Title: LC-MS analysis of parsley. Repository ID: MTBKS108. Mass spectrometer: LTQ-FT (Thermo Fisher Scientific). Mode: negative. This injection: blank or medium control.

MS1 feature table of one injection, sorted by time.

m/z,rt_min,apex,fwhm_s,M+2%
744.954,103.27,1.2e4,145,-
880.945,103.27,5.4e3,153,-
351.255,103.31,8.3e3,13,-
581.516,103.31,4.9e3,140,-
526.220,103.35,1.2e4,15,-
650.033,103.35,1.2e4,15,-
480.461,103.35,1.1e4,23,-
613.921,103.35,9.4e3,15,-
408.269,103.35,6.9e3,25,-
1105.031,103.35,6.1e3,20,-
850.035,103.35,5.7e3,18,-
494.970,103.35,5.4e3,70,-
581.611,103.39,1.2e4,23,-
736.703,103.39,8.6e3,15,-
537.323,103.39,4.9e3,10,-
430.974,103.44,2.3e4,77,-
581.622,103.48,8.8e3,30,-
755.528,103.48,7.5e3,222,-
575.321,103.48,6.1e3,237,-
480.479,103.48,5.9e3,12,-
736.693,103.52,9.0e3,25,-
442.020,103.52,6.2e3,25,-
520.341,103.52,5.9e3,38,-
650.025,103.56,1.4e4,35,-
765.556,103.56,1.2e4,217,-
613.913,103.56,1.1e4,35,-
455.375,103.56,1.0e4,38,-
481.333,103.60,7.2e3,10,-
1044.934,103.60,7.2e3,285,-
519.215,103.60,6.1e3,300,-
565.343,103.60,5.7e3,102,-
454.275,103.60,5.3e3,50,-
581.588,103.64,1.2e4,8,-
526.199,103.64,9.7e3,8,-
690.632,103.64,6.4e3,15,-
409.262,103.64,4.8e3,15,-
513.303,103.64,4.8e3,252,-
1348.935,103.64,4.8e3,35,-
680.958,103.69,1.6e4,145,-
689.585,103.69,1.6e4,225,-
581.578,103.69,1.1e4,10,-
649.997,103.69,1.1e4,15,-
526.191,103.69,1.1e4,8,-
613.888,103.69,8.7e3,15,-
480.436,103.69,6.9e3,8,-
408.269,103.69,6.7e3,58,-
480.443,103.69,6.6e3,15,-
702.543,103.69,5.5e3,75,-
480.456,103.73,1.0e4,15,-
409.279,103.73,6.3e3,38,-
381.055,103.73,6.0e3,60,-
715.610,103.73,5.4e3,91,-
642.577,103.73,4.7e3,55,-
850.030,103.77,6.8e3,83,-
356.471,103.77,5.8e3,55,-
1381.266,103.81,7.8e3,48,-
334.870,103.81,6.1e3,10,-
747.546,103.81,5.6e3,175,-
430.217,103.81,5.6e3,80,-
789.316,103.81,5.2e3,75,-
495.406,103.81,5.2e3,35,-
315.735,103.81,4.5e3,17,-
526.220,103.85,1.6e4,50,-
650.034,103.85,1.5e4,20,-
555.385,103.85,9.9e3,30,-
442.028,103.85,7.8e3,12,-
635.563,103.85,4.3e3,63,-
990.838,103.89,2.1e4,170,-
701.540,103.89,1.1e4,255,-
439.380,103.89,7.9e3,25,-
650.014,103.89,5.5e3,12,-
351.221,103.89,5.3e3,65,-
480.496,103.89,5.2e3,135,-
1004.573,103.89,5.0e3,48,-
680.550,103.94,1.6e4,198,-
437.364,103.94,4.8e3,90,-
454.275,104.02,5.6e3,35,-
356.470,104.02,5.1e3,18,-
334.867,104.06,4.7e3,20,-
650.046,104.10,1.2e4,20,-
689.574,104.10,1.1e4,220,-
613.931,104.10,9.9e3,61,-
480.468,104.10,9.7e3,20,-
690.672,104.10,8.4e3,15,-
850.050,104.10,5.8e3,15,-
442.035,104.10,5.7e3,23,-
381.065,104.10,5.1e3,48,-
1017.857,104.15,7.1e3,78,-
409.291,104.15,5.3e3,35,-
483.406,104.15,4.8e3,33,-
581.620,104.19,1.5e4,20,-
526.229,104.19,1.4e4,20,-
480.476,104.19,7.0e3,35,-
1067.853,104.19,5.5e3,125,-
356.482,104.19,4.3e3,67,-
380.318,104.23,9.1e3,13,-
425.364,104.27,1.0e4,20,-
381.338,104.27,8.9e3,33,-
356.479,104.27,5.6e3,50,-
473.283,104.27,5.1e3,98,-
